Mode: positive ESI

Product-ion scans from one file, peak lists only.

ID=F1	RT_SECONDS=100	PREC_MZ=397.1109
210.0502:100%,397.1116:6%

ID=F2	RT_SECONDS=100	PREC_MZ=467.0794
51.8981:5%,172.9433:1%,204.0333:1%,210.0503:3%,222.0439:3%,290.9855:1%,302.0000:12%,320.0117:16%,334.0153:2%,338.0225:11%
375.0167:1%,376.0253:28%,394.0356:13%,467.0799:100%

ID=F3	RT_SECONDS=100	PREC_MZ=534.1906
178.0541:7%,204.0333:8%,222.0439:38%,240.0545:7%,369.1122:100%

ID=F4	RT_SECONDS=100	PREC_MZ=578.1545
210.0502:100%,391.0940:26%,578.1544:75%

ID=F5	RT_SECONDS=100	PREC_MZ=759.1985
210.0499:28%,300.0386:4%,391.0934:25%,425.0694:4%,481.0826:27%,572.1370:84%,668.1442:5%,759.1977:100%

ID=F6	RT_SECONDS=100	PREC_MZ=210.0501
210.0502:100%

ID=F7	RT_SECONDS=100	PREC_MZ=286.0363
116.9661:1%,158.9767:2%,159.9767:2%,178.0539:1%,186.0227:1%,195.0279:2%,201.0241:1%,204.0332:9%,208.0289:1%,213.0387:13%
222.0439:7%,244.0725:1%,244.1097:1%,286.0366:100%

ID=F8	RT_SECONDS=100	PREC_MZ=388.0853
152.0706:6%,178.0540:2%,222.0439:3%,241.0169:2%,250.0224:1%,255.0150:2%,264.0201:2%,269.0235:1%,297.0301:3%,315.0529:2%
328.0452:1%,342.0551:2%,343.0595:2%,388.0857:100%

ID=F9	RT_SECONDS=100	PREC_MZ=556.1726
210.0502:12%,300.0398:4%,391.0941:100%

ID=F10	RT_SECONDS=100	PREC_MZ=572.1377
210.0505:1%,278.0015:1%,333.0068:3%,335.0232:2%,351.0172:2%,390.0281:2%,404.0437:3%,407.0658:2%,425.0698:5%,465.0652:2%
480.0767:3%,481.0830:28%,499.0933:2%,572.1376:100%

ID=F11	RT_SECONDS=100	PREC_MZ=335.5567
56.9647:38%,98.9755:20%,120.0808:17%,178.0537:59%,204.0332:28%,216.9503:17%,222.0218:23%,222.0438:84%,234.9603:28%,240.0548:28%
253.0168:45%,262.0231:100%,271.0280:58%,288.9210:19%

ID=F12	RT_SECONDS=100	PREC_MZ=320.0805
56.9648:11%,80.9479:4%,178.0540:45%,188.0544:6%,196.0651:10%,204.0334:19%,222.0438:100%,240.0544:36%,302.0009:5%,320.0777:9%

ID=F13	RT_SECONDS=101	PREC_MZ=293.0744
98.9753:10%,112.8958:10%,132.0651:4%,135.0027:18%,160.0602:6%,161.0322:73%,172.9730:4%,213.0786:13%,222.0436:4%,250.9306:6%
256.9651:4%,268.9411:9%,274.9750:10%,293.0745:100%

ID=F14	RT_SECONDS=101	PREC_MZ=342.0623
64.9773:26%,76.0949:24%,93.8653:24%,96.9573:49%,110.0715:100%,124.9526:30%,132.9954:24%,162.9043:27%,306.2484:24%,324.1452:30%
329.2502:26%

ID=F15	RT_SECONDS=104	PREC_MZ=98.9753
56.9648:25%,87.5257:1%,98.9755:100%

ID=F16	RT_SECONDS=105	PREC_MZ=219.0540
98.9754:100%,116.9860:60%,132.9583:4%,134.9966:24%,159.0079:9%,177.0073:17%,177.0185:13%,177.0437:9%

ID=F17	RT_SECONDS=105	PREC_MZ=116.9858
56.9648:15%,98.9754:100%,116.9860:50%

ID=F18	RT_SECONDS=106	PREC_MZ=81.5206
56.9647:50%,70.0126:24%,79.0179:100%

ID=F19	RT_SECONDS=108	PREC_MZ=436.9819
64.9245:9%,64.9774:26%,104.9924:15%,160.1582:9%,161.0185:88%,278.9936:11%,298.9529:15%,310.9895:10%,354.9785:100%,403.4326:11%
436.9814:32%

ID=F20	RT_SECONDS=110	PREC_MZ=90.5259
56.9648:20%,70.0126:27%,72.9371:9%,77.0128:5%,79.0179:100%,88.0232:19%

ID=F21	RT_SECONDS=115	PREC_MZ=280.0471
75.8988:5%,98.9757:11%,99.9522:4%,104.9925:8%,116.9860:6%,122.0577:100%,158.9964:5%,160.0001:6%,180.9783:20%,198.9890:9%

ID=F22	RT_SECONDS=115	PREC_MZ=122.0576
56.9648:4%,79.0543:16%,90.9267:1%,97.9913:2%,98.9754:1%,105.0336:18%,122.0572:100%

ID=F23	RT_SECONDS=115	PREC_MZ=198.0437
98.9755:100%,116.9860:70%,134.9966:25%,156.0333:8%,174.0439:13%,198.0439:53%

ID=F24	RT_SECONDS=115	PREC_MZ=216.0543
98.9755:15%,111.9845:24%,114.9476:5%,116.9860:8%,132.9584:69%,150.9690:46%,155.9744:100%,156.9775:4%,173.9850:52%,174.9799:13%
192.9904:9%,198.0439:11%,216.0546:21%

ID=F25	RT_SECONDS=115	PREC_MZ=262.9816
104.9924:100%,262.9819:5%

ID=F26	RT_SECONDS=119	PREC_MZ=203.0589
56.9648:11%,98.9754:100%,101.0084:16%,116.9860:69%,119.0190:58%,134.9966:30%,137.0296:12%,161.0297:17%,161.0409:16%,161.0661:27%
179.0407:12%,179.0766:7%,179.9781:21%,203.0595:49%

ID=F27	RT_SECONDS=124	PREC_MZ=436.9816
59.0349:8%,64.9774:24%,75.0956:8%,104.9924:10%,161.0186:97%,167.0072:9%,200.8284:8%,241.2580:9%,278.9936:12%,298.9525:11%
310.9897:14%,354.9789:100%,408.3550:11%,436.9835:17%

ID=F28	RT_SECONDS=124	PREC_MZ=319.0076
161.0186:100%,258.9358:5%

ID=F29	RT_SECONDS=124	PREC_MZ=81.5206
56.9648:47%,70.0126:24%,79.0179:100%

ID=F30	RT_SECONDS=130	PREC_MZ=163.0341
62.9818:4%,102.9683:100%,120.9789:81%,121.0165:17%,138.9895:43%,145.0073:4%,163.0339:55%

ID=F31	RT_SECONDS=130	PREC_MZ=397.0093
64.9774:19%,212.9361:5%,222.9669:5%,238.9535:5%,254.9467:61%,272.9578:8%,308.9933:4%,314.9843:6%,324.9885:6%,336.9888:8%
354.9991:100%,373.0103:10%,378.9319:6%,397.0120:6%

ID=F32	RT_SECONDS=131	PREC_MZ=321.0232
64.9774:11%,80.9480:19%,104.9925:12%,163.0342:100%,178.9605:6%,238.9398:4%,261.0020:8%,278.9684:5%,279.0132:21%

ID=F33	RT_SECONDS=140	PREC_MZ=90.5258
56.9648:19%,70.0126:26%,72.9371:10%,77.0128:4%,79.0179:100%,88.0232:19%

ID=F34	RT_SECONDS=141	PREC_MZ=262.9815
104.9923:100%,262.9818:5%

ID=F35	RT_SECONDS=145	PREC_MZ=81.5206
56.9648:48%,70.0126:21%,79.0179:100%

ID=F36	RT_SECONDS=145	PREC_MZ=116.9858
56.9648:13%,98.9754:100%,116.9860:48%

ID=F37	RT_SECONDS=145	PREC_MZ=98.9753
56.9648:25%,81.0699:1%,98.9754:100%

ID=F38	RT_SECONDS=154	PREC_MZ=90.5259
56.9648:18%,70.0126:25%,72.9372:8%,79.0179:100%,88.0232:20%

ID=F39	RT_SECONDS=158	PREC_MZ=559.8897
64.9773:100%,104.9925:49%,126.1656:15%,376.3944:16%

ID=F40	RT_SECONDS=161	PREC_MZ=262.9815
104.9924:100%,262.9818:6%

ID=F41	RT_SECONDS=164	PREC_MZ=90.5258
56.9648:20%,70.0126:25%,72.9371:10%,79.0179:100%,88.0232:21%

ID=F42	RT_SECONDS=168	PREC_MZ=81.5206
56.9648:48%,70.0126:24%,79.0179:100%

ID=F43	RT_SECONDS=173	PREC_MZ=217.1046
56.9648:2%,98.9755:22%,116.9860:14%,134.9966:5%,147.0330:1%,174.9011:1%,174.9392:2%,175.0283:1%,189.0436:1%,192.9116:2%
192.9499:1%,193.0387:3%,211.0492:1%,217.1049:100%

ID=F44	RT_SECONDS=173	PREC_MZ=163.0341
102.9683:100%,120.9789:77%,138.9895:44%,163.0334:33%

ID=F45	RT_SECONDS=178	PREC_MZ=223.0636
64.9774:45%,91.0574:2%,98.9753:4%,102.9683:4%,120.9787:3%,156.9817:11%,207.0320:16%,209.0114:5%,223.0639:100%

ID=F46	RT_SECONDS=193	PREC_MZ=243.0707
98.9754:4%,116.9662:14%,140.9663:19%,158.9768:100%,201.0239:23%,243.0703:18%

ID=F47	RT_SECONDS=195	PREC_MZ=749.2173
64.9774:12%,69.0336:9%,85.0285:22%,97.0283:9%,109.0497:9%,127.0390:12%,263.0622:10%,344.0869:19%,423.0760:9%,425.1131:22%
506.1365:13%,587.1664:15%,668.1871:13%,749.2181:100%

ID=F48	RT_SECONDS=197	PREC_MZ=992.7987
60.9731:26%,85.0284:68%,125.1489:28%,127.0390:38%,254.7491:25%,302.2700:26%,344.0858:43%,389.4047:28%,430.5159:26%,506.1394:70%
553.1484:27%,710.2151:27%,799.2961:28%,992.8013:100%

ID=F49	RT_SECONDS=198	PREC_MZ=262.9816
104.9923:100%,262.9817:5%

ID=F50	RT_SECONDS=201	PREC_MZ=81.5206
56.9648:54%,70.0126:24%,79.0179:100%

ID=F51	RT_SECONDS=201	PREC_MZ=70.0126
56.9648:100%,58.5046:39%,67.5099:80%,70.0126:24%

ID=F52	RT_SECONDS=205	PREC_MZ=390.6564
110.0713:100%,253.0934:9%,285.1196:6%,303.1328:16%,317.1301:7%,326.1354:4%,381.6513:4%,390.6567:49%

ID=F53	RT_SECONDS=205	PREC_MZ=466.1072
130.0650:1%,217.0273:1%,217.0646:1%,244.0104:1%,253.0154:1%,261.0551:3%,280.0276:1%,355.0557:1%,364.0627:7%,373.0680:14%
382.0737:2%,401.0736:2%,458.0945:1%,466.1073:100%

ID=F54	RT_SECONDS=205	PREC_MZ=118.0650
91.0543:2%,118.0650:100%

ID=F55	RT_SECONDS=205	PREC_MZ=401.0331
214.9541:14%,229.9651:36%,232.9648:12%,247.9756:21%,261.0548:9%,270.9679:7%,287.9701:4%,288.9781:7%,304.0178:5%,341.0111:10%
359.0227:81%,377.0333:65%,383.0220:6%,401.0332:100%

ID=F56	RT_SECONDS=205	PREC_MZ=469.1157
265.0269:1%,283.0367:14%,301.0479:1%,338.0421:2%,339.0502:16%,340.0580:2%,357.0613:1%,451.1058:1%,452.0889:1%,469.1156:100%

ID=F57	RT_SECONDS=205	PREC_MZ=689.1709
55.8994:2%,249.0613:2%,317.0117:4%,356.0225:2%,372.0177:2%,374.0335:18%,392.0437:5%,458.0698:3%,485.0810:10%,503.0909:52%
559.1040:6%,587.1249:7%,587.6268:5%,689.1699:100%

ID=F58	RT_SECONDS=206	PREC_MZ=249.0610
117.9875:1%,118.9956:1%,205.0160:1%,207.0315:2%,249.0612:100%

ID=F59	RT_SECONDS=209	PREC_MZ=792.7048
58.9351:33%,70.0651:99%,74.0600:55%,116.0705:93%,129.1021:32%,173.0921:61%,249.0611:100%,473.0063:33%,501.2297:95%,616.7778:36%
629.3256:50%,687.3085:37%,786.3597:50%,786.7042:33%

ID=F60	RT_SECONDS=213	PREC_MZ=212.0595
98.9755:100%,116.9860:50%,128.9642:6%,134.9967:19%,146.9747:6%,169.9907:6%,170.0236:9%,170.0491:5%,188.0598:9%,189.0056:4%
212.0596:40%
